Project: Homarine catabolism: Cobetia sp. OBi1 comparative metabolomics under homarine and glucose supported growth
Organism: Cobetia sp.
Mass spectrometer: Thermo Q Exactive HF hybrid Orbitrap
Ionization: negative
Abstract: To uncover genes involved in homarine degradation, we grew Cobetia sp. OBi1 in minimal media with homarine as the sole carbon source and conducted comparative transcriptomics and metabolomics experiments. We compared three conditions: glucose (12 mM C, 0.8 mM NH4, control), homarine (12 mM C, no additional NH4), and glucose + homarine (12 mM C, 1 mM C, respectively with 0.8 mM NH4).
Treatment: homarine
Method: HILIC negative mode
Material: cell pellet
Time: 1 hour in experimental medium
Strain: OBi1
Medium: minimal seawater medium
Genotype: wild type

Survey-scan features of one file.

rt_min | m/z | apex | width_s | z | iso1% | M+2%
0.76 | 132.056 | 3.8e5 | 4 | - | - | -
0.80 | 106.040 | 6.6e6 | 5 | 1 | 5 | -
0.80 | 109.040 | 1.0e6 | 6 | - | - | -
0.80 | 83.024 | 1.0e6 | 4 | - | - | -
0.80 | 107.035 | 8.3e5 | 6 | - | - | -
0.80 | 91.029 | 6.8e5 | 6 | - | - | -
0.80 | 82.040 | 6.3e5 | 4 | - | - | -
0.80 | 65.013 | 5.8e5 | 4 | - | - | -
0.80 | 92.024 | 5.1e5 | 4 | - | - | -
0.80 | 145.051 | 4.1e5 | 5 | - | - | -
0.80 | 120.056 | 3.0e5 | 6 | - | - | -
0.80 | 121.051 | 2.9e5 | 5 | - | - | -
0.81 | 96.976 | 4.7e5 | 11 | - | - | -
0.97 | 65.013 | 5.8e5 | 4 | - | - | -
0.97 | 92.024 | 4.1e5 | 4 | - | - | -
0.97 | 132.056 | 3.4e5 | 4 | - | - | -
1.04 | 106.040 | 4.4e6 | 9 | 1 | 6 | -
1.04 | 132.056 | 4.1e5 | 9 | 1 | 7 | -
1.04 | 120.056 | 3.1e5 | 9 | - | - | -
1.28 | 96.976 | 5.7e5 | 25 | - | - | -
1.32 | 61.987 | 3.4e6 | 11 | - | - | -
1.35 | 212.075 | 1.9e8 | 16 | 1 | 10 | 4
1.35 | 156.012 | 1.8e7 | 24 | 1 | 6 | 4
1.35 | 106.040 | 1.0e7 | 10 | 1 | 6 | -
1.35 | 210.059 | 1.1e6 | 14 | 1 | 11 | -
1.35 | 132.056 | 1.1e6 | 4 | - | - | -
1.35 | 141.000 | 7.0e5 | 14 | - | - | -
1.35 | 93.033 | 6.3e5 | 32 | 1 | 7 | -
1.35 | 133.051 | 5.0e5 | 9 | - | - | -
1.35 | 105.045 | 4.3e5 | 8 | - | - | -
1.35 | 118.040 | 4.2e5 | 8 | - | - | -
1.35 | 131.035 | 3.6e5 | 12 | - | - | -
1.35 | 171.067 | 3.1e5 | 13 | - | - | -
1.37 | 75.008 | 6.5e5 | 104 | - | - | -
1.37 | 61.001 | 5.8e5 | 22 | - | - | -
1.37 | 226.054 | 4.1e5 | 25 | - | - | -
1.38 | 61.987 | 4.5e6 | 20 | - | - | -
1.38 | 733.503 | 1.4e6 | 7 | 1 | 38 | 10
1.38 | 339.200 | 7.8e5 | 7 | 1 | 16 | -
1.38 | 759.518 | 5.2e5 | 7 | 1 | 44 | 29
1.38 | 773.534 | 4.5e5 | 7 | 1 | 39 | -
1.38 | 719.486 | 4.1e5 | 6 | 1 | 47 | -
1.40 | 325.184 | 8.1e5 | 9 | 1 | 19 | -
1.40 | 130.040 | 4.7e5 | 7 | - | - | -
1.40 | 90.009 | 3.2e5 | 9 | - | - | -
1.40 | 157.051 | 3.2e5 | 11 | - | - | -
1.41 | 311.169 | 5.0e5 | 11 | 1 | 23 | -
1.41 | 121.051 | 3.2e5 | 11 | - | - | -
1.43 | 295.264 | 1.4e6 | 9 | 1 | 22 | -
1.43 | 65.013 | 1.0e6 | 5 | - | - | -
1.43 | 61.997 | 5.8e5 | 6 | - | - | -
1.43 | 68.013 | 4.0e5 | 6 | - | - | -
1.43 | 82.029 | 3.7e5 | 5 | - | - | -
1.43 | 205.159 | 3.7e5 | 455 | - | - | -
1.43 | 136.051 | 3.6e5 | 6 | - | - | -
1.43 | 66.008 | 3.4e5 | 6 | - | - | -
1.43 | 111.055 | 3.4e5 | 6 | - | - | -
1.43 | 95.024 | 3.0e5 | 24 | - | - | -
1.45 | 281.249 | 4.0e6 | 9 | 1 | 19 | 2
1.45 | 283.264 | 1.4e6 | 125 | 1 | 19 | -
1.45 | 112.998 | 7.8e5 | 28 | - | - | -
1.45 | 728.524 | 3.0e5 | 9 | 1 | 50 | 20
1.46 | 255.233 | 6.1e6 | 10 | 1 | 17 | 2
1.46 | 267.233 | 5.2e6 | 9 | 1 | 18 | 2
1.46 | 253.217 | 2.5e6 | 8 | 1 | 16 | -
1.48 | 420.744 | 2.9e5 | 9 | 2 | 53 | -
1.50 | 293.176 | 4.7e5 | 8 | 1 | 18 | -
1.51 | 116.927 | 8.0e5 | 27 | - | - | -
1.51 | 112.998 | 7.2e5 | 19 | - | - | -
1.53 | 199.170 | 7.4e5 | 8 | 1 | 10 | -
1.53 | 215.165 | 6.7e5 | 7 | 1 | 14 | -
1.53 | 96.959 | 6.0e5 | 26 | - | - | -
1.58 | 171.138 | 1.9e6 | 6 | 1 | 11 | -
1.58 | 65.013 | 1.1e6 | 7 | - | - | -
1.58 | 82.040 | 9.2e5 | 7 | - | - | -
1.58 | 145.051 | 5.8e5 | 7 | - | - | -
1.58 | 110.035 | 3.6e5 | 7 | - | - | -
1.58 | 111.055 | 3.6e5 | 5 | - | - | -
1.58 | 76.987 | 3.3e5 | 4 | - | - | -
1.62 | 157.123 | 3.8e6 | 7 | 1 | 9 | -
1.62 | 131.035 | 3.2e5 | 8 | - | - | -
1.64 | 83.024 | 1.4e6 | 12 | - | - | -
1.64 | 109.040 | 1.3e6 | 7 | - | - | -
1.64 | 107.035 | 1.1e6 | 7 | - | - | -
1.64 | 91.029 | 9.8e5 | 7 | - | - | -
1.64 | 92.024 | 7.3e5 | 7 | - | - | -
1.64 | 120.056 | 4.1e5 | 9 | - | - | -
1.64 | 121.051 | 3.7e5 | 6 | - | - | -
1.64 | 136.051 | 3.3e5 | 6 | - | - | -
1.64 | 148.051 | 3.2e5 | 7 | - | - | -
1.64 | 163.062 | 3.1e5 | 6 | - | - | -
1.69 | 143.107 | 2.0e6 | 8 | 1 | 9 | -
1.74 | 61.987 | 3.1e6 | 15 | - | - | -
1.74 | 96.976 | 5.7e5 | 24 | - | - | -
1.77 | 96.959 | 5.6e5 | 26 | - | - | -
1.81 | 129.091 | 1.0e6 | 7 | 1 | 7 | -
1.82 | 107.036 | 3.9e5 | 4 | - | - | -
1.88 | 207.012 | 3.9e5 | 8 | 1 | 8 | -
1.89 | 112.984 | 3.0e5 | 7 | - | - | -
1.96 | 83.024 | 1.1e6 | 8 | 1 | 4 | -
